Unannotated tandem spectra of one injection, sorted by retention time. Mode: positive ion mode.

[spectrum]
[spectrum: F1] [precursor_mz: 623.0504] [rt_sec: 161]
peak_mz    Rel. Int.
=====================
331.9551   9
351.9602   5
353.9577   5
393.9744   18
413.9781   14
415.9724   10
455.9905   15
457.9842   8
475.9956   16
477.9872   32
478.9909   6
540.0065   100
541.0105   12
558.0141   31

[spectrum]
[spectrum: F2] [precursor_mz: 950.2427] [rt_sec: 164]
peak_mz    Rel. Int.
=====================
226.9606   3
329.1913   30
330.1983   5
331.1993   5
622.0311   4
644.0117   100
645.0102   18
888.6476   4

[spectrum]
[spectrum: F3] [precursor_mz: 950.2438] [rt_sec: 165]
peak_mz    Rel. Int.
=====================
329.1968   43
331.1980   4
441.9560   3
644.0102   100
645.0174   10
645.9886   4

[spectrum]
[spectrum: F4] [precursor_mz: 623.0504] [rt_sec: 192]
peak_mz    Rel. Int.
=====================
269.9385   5
331.9564   9
351.9620   7
393.9704   15
413.9743   15
415.9715   11
455.9894   14
457.9845   5
475.9929   20
477.9898   42
540.0065   100
541.0089   15
558.0184   35
559.0175   5

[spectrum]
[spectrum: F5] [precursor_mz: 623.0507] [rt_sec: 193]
peak_mz    Rel. Int.
=====================
289.9436   7
331.9524   10
351.9605   11
393.9725   19
413.9785   12
415.9732   12
455.9856   19
475.9943   21
477.9892   45
478.9929   6
540.0073   100
541.0072   12
558.0161   33
559.0157   5

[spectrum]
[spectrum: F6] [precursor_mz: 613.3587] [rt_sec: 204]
peak_mz    Rel. Int.
=====================
133.0889   22
437.9827   22
610.3443   100
611.3421   21
611.3748   22

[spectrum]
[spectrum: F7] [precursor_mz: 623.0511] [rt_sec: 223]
peak_mz    Rel. Int.
=====================
289.9464   5
331.9557   7
351.9613   8
393.9731   16
413.9797   9
415.9739   12
455.9901   13
457.9822   8
475.9968   18
477.9904   47
540.0062   100
541.0057   10
558.0173   33
559.0212   4

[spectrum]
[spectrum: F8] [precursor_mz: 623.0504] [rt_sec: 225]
peak_mz    Rel. Int.
=====================
289.9457   6
331.9549   8
351.9607   7
353.9554   6
393.9726   19
413.9765   9
415.9729   13
455.9868   18
457.9871   7
475.9957   20
477.9916   38
540.0065   100
541.0075   10
558.0152   34

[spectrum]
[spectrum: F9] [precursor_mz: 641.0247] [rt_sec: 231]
peak_mz    Rel. Int.
=====================
142.0950   40
146.0933   61
602.0325   100

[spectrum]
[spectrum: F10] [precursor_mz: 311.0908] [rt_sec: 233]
peak_mz    Rel. Int.
=====================
65.0385    4
80.0496    2
92.0498    41
93.0547    3
108.0448   71
109.0480   5
110.0588   2
124.0511   3
125.0590   3
126.0660   3
127.0505   5
141.0540   11
154.0617   14
155.0698   8
156.0122   28
156.0775   100
157.0475   2
157.0806   8
173.0591   14
218.0234   7
230.0796   6
245.1044   7

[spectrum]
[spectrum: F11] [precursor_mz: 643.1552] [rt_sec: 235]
peak_mz    Rel. Int.
=====================
102.0684   2
133.0848   2
185.0853   1
240.0035   2
332.7963   1
333.0638   100
334.0663   16
335.0639   13
355.0454   1
367.0381   2
385.0463   1
473.9851   1
488.8330   1
499.3983   2
602.0239   2
641.3358   1

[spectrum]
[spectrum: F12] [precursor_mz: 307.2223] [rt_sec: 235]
peak_mz    Rel. Int.
=====================
65.0382    8
92.0496    51
98.0447    3
108.0448   83
110.0604   5
113.0581   4
121.0121   5
124.0495   5
127.0508   7
137.0093   4
139.0390   3
140.0442   4
141.0526   10
153.0058   4
154.0613   17
156.0118   20
156.0777   100
157.0509   5
173.0558   8
218.0257   5
230.0836   4
245.1029   6

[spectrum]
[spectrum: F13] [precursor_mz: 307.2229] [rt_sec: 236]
peak_mz    Rel. Int.
=====================
65.0388    7
89.0703    5
92.0502    50
99.0544    9
104.9846   5
108.0449   84
110.0590   5
113.0614   7
118.9963   7
121.0142   11
127.0503   12
137.0070   7
141.0533   16
153.0050   10
154.0617   14
155.0183   8
155.0686   7
156.0117   13
156.0770   100
173.0611   17
218.0260   5
245.1006   8

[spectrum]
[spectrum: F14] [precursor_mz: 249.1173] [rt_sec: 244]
peak_mz    Rel. Int.
=====================
58.9610    12
84.9603    100
88.0149    8
96.9953    12
104.9762   10
107.0599   7
114.9181   19
114.9525   7
118.9236   10
120.9947   7
124.0875   33
125.0911   13
130.8858   7
131.0035   10
132.9615   16
138.9843   8
148.0852   8
152.9820   8
158.9272   10
174.9790   8
182.9354   7
191.9414   9

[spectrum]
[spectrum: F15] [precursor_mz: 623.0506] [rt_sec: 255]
peak_mz    Rel. Int.
=====================
331.9564   11
351.9622   4
353.9535   4
393.9731   20
413.9763   10
415.9743   9
455.9877   14
457.9882   7
475.9966   18
477.9898   34
478.9785   5
540.0072   100
541.0081   15
558.0164   32
559.0189   5

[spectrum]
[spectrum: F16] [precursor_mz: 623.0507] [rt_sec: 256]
peak_mz    Rel. Int.
=====================
289.9437   6
291.9413   6
331.9555   8
393.9714   19
413.9767   13
415.9715   14
455.9897   21
475.9937   21
477.9918   36
478.9918   6
540.0062   100
541.0085   15
558.0173   29
559.0281   6

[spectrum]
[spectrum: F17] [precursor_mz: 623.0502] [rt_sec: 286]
peak_mz    Rel. Int.
=====================
331.9554   9
351.9559   5
393.9717   16
413.9797   12
415.9743   10
416.9621   5
455.9884   16
475.9969   19
477.9892   42
540.0073   100
541.0069   11
558.0168   34

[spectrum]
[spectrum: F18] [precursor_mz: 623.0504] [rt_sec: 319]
peak_mz    Rel. Int.
=====================
290.9281   4
329.9597   5
331.9543   5
351.9613   7
393.9692   15
413.9790   8
415.9743   13
455.9908   22
475.9922   28
477.9910   37
478.9934   5
540.0048   100
541.0100   14
558.0173   32

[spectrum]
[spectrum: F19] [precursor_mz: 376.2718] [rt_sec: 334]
peak_mz    Rel. Int.
=====================
57.0695    3
125.0716   21
126.0553   13
134.0732   2
191.1176   8
208.1443   27
209.1299   78
210.1302   11
218.1297   41
219.1156   10
260.1548   3
274.1899   7
275.1774   54
276.1798   11
292.2030   97
293.1889   44
294.1918   10
302.1871   100
303.1904   20
304.1945   3
343.2269   5
358.2511   9

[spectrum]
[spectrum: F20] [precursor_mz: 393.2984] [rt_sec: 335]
peak_mz    Rel. Int.
=====================
126.0555   1
208.1475   2
209.1300   14
210.1133   2
210.1333   2
217.1138   1
218.1284   4
219.1187   2
274.1897   3
275.1773   7
292.2021   15
293.1878   13
294.1909   3
302.1871   21
303.1913   7
343.2236   2
358.2519   4
376.2607   100
377.2615   26
378.2672   5
382.2057   1

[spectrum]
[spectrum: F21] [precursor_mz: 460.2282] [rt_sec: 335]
peak_mz    Rel. Int.
=====================
349.1477   3
398.2384   6
399.2441   4
414.2071   79
415.2130   17
432.2182   100
433.2240   23
434.2166   6
435.2245   2

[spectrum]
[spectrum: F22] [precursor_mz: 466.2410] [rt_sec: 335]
peak_mz    Rel. Int.
=====================
332.2094   3
376.2543   8
398.2430   100
399.2454   30
418.1984   3
420.2206   10
436.2095   3
438.2215   3
449.0124   3
462.1682   3

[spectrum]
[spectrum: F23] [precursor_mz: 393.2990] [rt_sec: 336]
peak_mz    Rel. Int.
=====================
126.0559   2
208.1484   2
209.1272   6
210.1322   2
217.1125   1
218.1300   3
219.1156   2
257.1667   1
260.1588   1
275.1769   10
276.1823   3
292.2037   20
293.1891   10
294.1914   3
302.1881   30
303.1902   5
345.1563   1
358.2496   3
359.2498   2
376.2614   100
377.2648   23
378.2641   3

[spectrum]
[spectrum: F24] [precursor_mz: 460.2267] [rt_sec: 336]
peak_mz    Rel. Int.
=====================
331.1380   2
414.2065   56
415.2095   13
417.2207   2
432.2183   100
433.2207   22
434.2290   3
435.2220   2

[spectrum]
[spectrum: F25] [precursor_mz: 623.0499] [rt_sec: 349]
peak_mz    Rel. Int.
=====================
291.9382   5
331.9551   10
333.9476   5
351.9598   5
353.9547   6
393.9717   20
413.9787   6
415.9717   13
455.9888   12
457.9859   6
475.9937   21
477.9876   38
540.0070   100
541.0110   13
558.0150   33

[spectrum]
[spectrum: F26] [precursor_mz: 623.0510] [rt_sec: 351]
peak_mz    Rel. Int.
=====================
289.9453   7
331.9529   7
333.9541   5
351.9587   7
393.9726   21
395.9683   7
413.9770   11
415.9732   11
455.9889   21
457.9830   9
475.9933   24
477.9886   37
540.0063   100
541.0082   15
558.0153   37
559.0215   6

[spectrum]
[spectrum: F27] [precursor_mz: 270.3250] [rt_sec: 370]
peak_mz    Rel. Int.
=====================
102.1289   12
109.1001   5
114.9174   6
132.9274   5
148.0888   6
184.2077   17
186.2227   100
187.2233   22

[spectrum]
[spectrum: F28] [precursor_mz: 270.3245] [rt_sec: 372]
peak_mz    Rel. Int.
=====================
102.1303   15
160.9255   8
184.2047   10
186.2215   100
187.2266   8

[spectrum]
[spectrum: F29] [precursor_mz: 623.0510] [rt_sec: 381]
peak_mz    Rel. Int.
=====================
289.9440   7
331.9551   9
393.9710   19
413.9786   12
415.9718   13
455.9869   17
475.9972   21
477.9904   41
540.0051   100
541.0044   12
558.0176   27

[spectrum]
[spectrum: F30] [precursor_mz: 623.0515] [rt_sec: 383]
peak_mz    Rel. Int.
=====================
331.9561   8
351.9618   8
353.9617   5
393.9704   24
413.9754   9
415.9739   12
455.9886   13
457.9818   6
475.9980   17
477.9890   37
540.0067   100
541.0139   11
558.0192   30

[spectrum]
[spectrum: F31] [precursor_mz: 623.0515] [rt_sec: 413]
peak_mz    Rel. Int.
=====================
289.9451   4
290.9273   4
331.9552   10
351.9600   9
353.9566   6
393.9717   18
413.9805   10
415.9727   15
455.9896   17
457.9849   5
475.9955   23
477.9900   35
478.9903   5
540.0075   100
541.0103   7
558.0157   35
559.0237   5

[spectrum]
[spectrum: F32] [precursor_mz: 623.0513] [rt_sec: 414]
peak_mz    Rel. Int.
=====================
125.9915   5
292.9210   4
331.9543   9
351.9618   8
353.9590   5
393.9729   20
413.9778   12
415.9756   10
455.9878   16
457.9900   7
475.9932   13
477.9893   38
478.9891   6
540.0059   100
541.0067   10
558.0165   29
559.0221   4

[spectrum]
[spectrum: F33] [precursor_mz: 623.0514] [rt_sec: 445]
peak_mz    Rel. Int.
=====================
125.9923   4
289.9442   4
329.9557   5
331.9561   9
333.9523   5
351.9565   6
353.9581   4
373.9639   6
393.9716   17
413.9784   7
415.9734   18
455.9912   14
457.9875   5
475.9956   20
477.9883   44
478.9956   10
540.0073   100
541.0106   15
558.0157   32

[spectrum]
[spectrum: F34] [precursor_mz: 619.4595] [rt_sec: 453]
peak_mz    Rel. Int.
=====================
267.9485   4
269.9369   3
289.9426   4
290.9268   4
329.9564   5
331.9567   8
333.9512   4
336.9522   4
351.9589   12
353.9619   4
354.9381   4
393.9734   16
395.9673   4
413.9813   8
415.9698   14
455.9896   21
475.9957   18
477.9896   40
540.0056   100
541.0018   7
558.0147   23
602.0261   5

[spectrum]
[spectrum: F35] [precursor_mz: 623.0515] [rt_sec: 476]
peak_mz    Rel. Int.
=====================
331.9546   9
351.9648   8
393.9723   9
413.9763   7
415.9742   13
455.9897   17
457.9785   5
475.9921   21
477.9893   32
478.9927   5
540.0057   100
541.0107   12
558.0157   29
602.0190   6

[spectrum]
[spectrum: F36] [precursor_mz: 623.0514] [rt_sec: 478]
peak_mz    Rel. Int.
=====================
329.9576   7
331.9543   10
351.9606   7
353.9579   6
393.9717   21
413.9793   15
415.9692   10
455.9891   15
457.9872   5
475.9962   27
477.9892   31
540.0057   100
541.0133   12
558.0162   32

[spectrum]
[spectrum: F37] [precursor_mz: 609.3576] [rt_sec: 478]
peak_mz    Rel. Int.
=====================
64.9772    41
200.9545   100
226.9507   57
345.9094   41
607.3201   90

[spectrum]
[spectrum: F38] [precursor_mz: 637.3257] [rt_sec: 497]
peak_mz    Rel. Int.
=====================
147.1153   6
189.1741   6
337.0260   21
393.0869   44
469.1161   16
470.1343   6
525.1776   49
525.8840   6
526.1843   7
581.2418   100
582.2418   35
583.2575   7
635.3145   5

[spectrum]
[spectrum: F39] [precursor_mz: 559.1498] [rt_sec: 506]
peak_mz    Rel. Int.
=====================
107.0851   100
283.0561   76

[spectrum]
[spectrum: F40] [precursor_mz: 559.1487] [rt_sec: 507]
peak_mz    Rel. Int.
=====================
113.0992   60
194.9320   67
223.0629   58
300.0629   76
301.0671   100
357.0656   60
447.2890   70

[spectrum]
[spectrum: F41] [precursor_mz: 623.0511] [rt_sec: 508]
peak_mz    Rel. Int.
=====================
290.9300   4
331.9526   11
333.9533   5
351.9633   4
353.9549   4
393.9730   15
413.9783   13
415.9748   12
455.9883   15
457.9855   5
475.9947   17
477.9918   28
478.9871   5
540.0068   100
541.0060   8
558.0153   19

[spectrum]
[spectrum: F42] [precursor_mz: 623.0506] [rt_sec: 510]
peak_mz    Rel. Int.
=====================
289.9452   7
291.9400   5
331.9559   9
351.9613   7
393.9726   16
413.9783   12
415.9734   13
455.9883   22
457.9832   8
475.9930   22
477.9892   31
540.0048   100
541.0076   8
558.0159   28

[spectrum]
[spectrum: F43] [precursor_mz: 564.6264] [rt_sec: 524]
peak_mz    Rel. Int.
=====================
75.0559    98
119.0160   100

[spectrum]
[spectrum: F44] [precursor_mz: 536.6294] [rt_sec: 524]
peak_mz    Rel. Int.
=====================
147.0044   70
154.0273   68
356.0725   68
498.2915   100

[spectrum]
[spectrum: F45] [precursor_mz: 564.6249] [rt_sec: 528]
peak_mz    Rel. Int.
=====================
123.0848   89
184.8953   93
310.3257   100
312.3229   90
313.3303   90
561.2583   69
562.1345   70

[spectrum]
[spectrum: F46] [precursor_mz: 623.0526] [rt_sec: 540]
peak_mz    Rel. Int.
=====================
269.9377   5
289.9445   5
290.9283   5
331.9536   6
351.9615   6
352.9452   6
393.9734   15
413.9814   11
415.9749   12
455.9859   16
475.9937   17
477.9886   33
478.9853   5
540.0059   100
541.0100   10
558.0167   28

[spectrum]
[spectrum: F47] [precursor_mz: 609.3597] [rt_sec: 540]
peak_mz    Rel. Int.
=====================
73.0467    10
133.0865   12
149.0425   15
223.0637   30
225.0536   16
266.9957   16
281.0543   28
284.2696   9
285.0128   40
286.0047   10
299.0614   22
341.0167   11
355.0706   100
356.0694   47
357.0667   10
359.0247   25
371.1006   27
429.0949   13

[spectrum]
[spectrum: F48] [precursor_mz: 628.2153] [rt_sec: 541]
peak_mz    Rel. Int.
=====================
73.0479    16
147.0670   8
149.0438   9
223.0655   48
225.0430   10
267.0002   15
281.0516   10
282.0557   7
285.0120   15
286.0080   9
299.0628   28
341.0252   11
342.0232   9
343.0151   7
355.0703   100
356.0709   31
357.0679   28
359.0274   9
371.0973   16
372.1019   11
625.0330   9
626.3434   13

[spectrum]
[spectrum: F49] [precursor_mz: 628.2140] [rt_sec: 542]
peak_mz    Rel. Int.
=====================
73.0465    28
147.0675   7
207.0325   8
223.0662   55
224.0623   15
225.0406   14
225.0641   7
226.9491   8
266.9984   20
281.0485   18
285.0114   27
297.0840   11
299.0622   31
341.0194   24
355.0715   100
356.0684   42
357.0681   39
358.0695   8
359.0323   27
371.1012   48
429.0863   17
625.2816   8

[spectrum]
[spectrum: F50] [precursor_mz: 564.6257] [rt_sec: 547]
peak_mz    Rel. Int.
=====================
80.9476    46
184.8964   100
312.3302   94
313.3291   74
522.6011   39

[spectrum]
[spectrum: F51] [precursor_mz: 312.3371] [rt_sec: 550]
peak_mz    Rel. Int.
=====================
71.0858    22
72.0842    14
74.0608    70
79.0542    15
85.0648    18
88.0766    100
100.0741   21
102.0916   91
107.0851   31
114.0896   29
116.1075   50
125.0977   18

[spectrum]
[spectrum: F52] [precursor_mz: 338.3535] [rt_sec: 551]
peak_mz    Rel. Int.
=====================
67.0552    18
69.0696    68
70.0752    14
71.0857    15
79.0540    26
81.0686    32
83.0862    100
91.0561    15
93.0703    36
95.0862    65
97.0648    36
97.1015    51
100.0755   41
107.0863   28
109.1017   31
111.1187   14
114.0921   19
121.1015   27
123.1177   14
128.1067   15
135.1169   41
149.1334   25

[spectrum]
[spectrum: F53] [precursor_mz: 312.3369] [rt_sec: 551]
peak_mz    Rel. Int.
=====================
81.0704    43
83.0869    68
88.0768    100
97.1017    58
102.0889   72
105.0737   42
228.2318   39

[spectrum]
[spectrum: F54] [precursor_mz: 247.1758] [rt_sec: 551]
peak_mz    Rel. Int.
=====================
83.0593    8
107.0613   11
124.0874   100
125.0947   7
148.0883   25
165.1156   5
189.1171   5

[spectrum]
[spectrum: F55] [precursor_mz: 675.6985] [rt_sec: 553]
peak_mz    Rel. Int.
=====================
97.1020    5
100.0765   2
109.1013   3
111.1168   3
114.0914   3
128.1067   4
135.1168   3
137.1320   2
149.1319   3
156.1379   2
170.1534   3
184.1689   2
226.2180   2
254.2486   3
268.2670   3
303.3052   14
304.3083   3
321.3154   23
322.3196   5
338.3419   100
339.3448   27
340.3492   2

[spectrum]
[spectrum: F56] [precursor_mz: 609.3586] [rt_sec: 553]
peak_mz    Rel. Int.
=====================
123.0423   45
163.0740   27
200.9465   29
237.1111   27
371.0978   33
440.1555   30
468.1364   28
607.3318   100

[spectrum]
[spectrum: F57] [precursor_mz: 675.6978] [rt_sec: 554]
peak_mz    Rel. Int.
=====================
83.0852    4
97.1016    6
100.0752   3
109.1019   5
111.0805   3
111.1169   6
114.0916   6
121.1011   5
125.0963   3
128.1074   3
135.1176   7
142.1225   3
149.1327   5
163.1487   3
170.1548   4
198.1860   3
303.3057   13
304.3087   4
321.3156   25
322.3208   7
338.3425   100
339.3453   24

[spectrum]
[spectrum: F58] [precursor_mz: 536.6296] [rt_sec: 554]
peak_mz    Rel. Int.
=====================
132.9894   27
184.8877   34
197.0820   19
218.9224   20
267.0039   19
281.2950   24
282.2805   22
355.0639   32
495.3004   100
496.3021   27
523.2950   25
533.5703   22

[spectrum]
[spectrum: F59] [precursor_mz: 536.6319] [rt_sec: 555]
peak_mz    Rel. Int.
=====================
80.9473    16
184.8907   17
207.0289   28
223.0636   23
282.2782   24
284.3306   37
495.3012   100
496.3025   33
533.5931   16

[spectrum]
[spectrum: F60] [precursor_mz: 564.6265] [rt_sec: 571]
peak_mz    Rel. Int.
=====================
184.8896   13
284.2979   16
310.3151   21
312.3286   100
313.3282   34
522.6006   38

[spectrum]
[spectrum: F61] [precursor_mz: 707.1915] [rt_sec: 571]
peak_mz    Rel. Int.
=====================
73.0489    36
166.0938   21
184.8871   24
223.0626   54
225.0591   25
239.0911   31
283.0489   24
299.0604   59
301.0608   25
302.0678   25
341.0172   21
355.0680   37
356.0684   61
357.0672   100
358.0693   29
359.0422   25
372.1060   37
373.0949   20
421.8364   22
429.0876   22
431.0846   60
705.4728   27

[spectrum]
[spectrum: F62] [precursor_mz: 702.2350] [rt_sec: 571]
peak_mz    Rel. Int.
=====================
73.0460    9
207.0347   8
223.0643   44
224.0696   9
225.0466   12
281.0513   12
282.0568   14
283.0450   8
285.0093   18
297.0850   8
299.0629   24
300.0585   9
341.0201   25
343.0154   7
355.0674   100
356.0730   14
357.0684   31
359.0269   21
361.0206   9
371.1024   46
372.1011   22
429.0897   25

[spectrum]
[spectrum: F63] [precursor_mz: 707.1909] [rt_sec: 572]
peak_mz    Rel. Int.
=====================
97.1004    16
223.0639   23
225.0638   21
242.8483   16
281.0549   48
284.8169   17
286.8263   18
299.0643   63
300.0720   22
343.0152   25
355.0109   18
355.0723   53
356.0690   45
357.0657   100
371.1110   23
373.0922   25
374.0959   18
429.0837   26
431.0821   34
493.2588   19

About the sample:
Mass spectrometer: maXis
This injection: run type: blank
Data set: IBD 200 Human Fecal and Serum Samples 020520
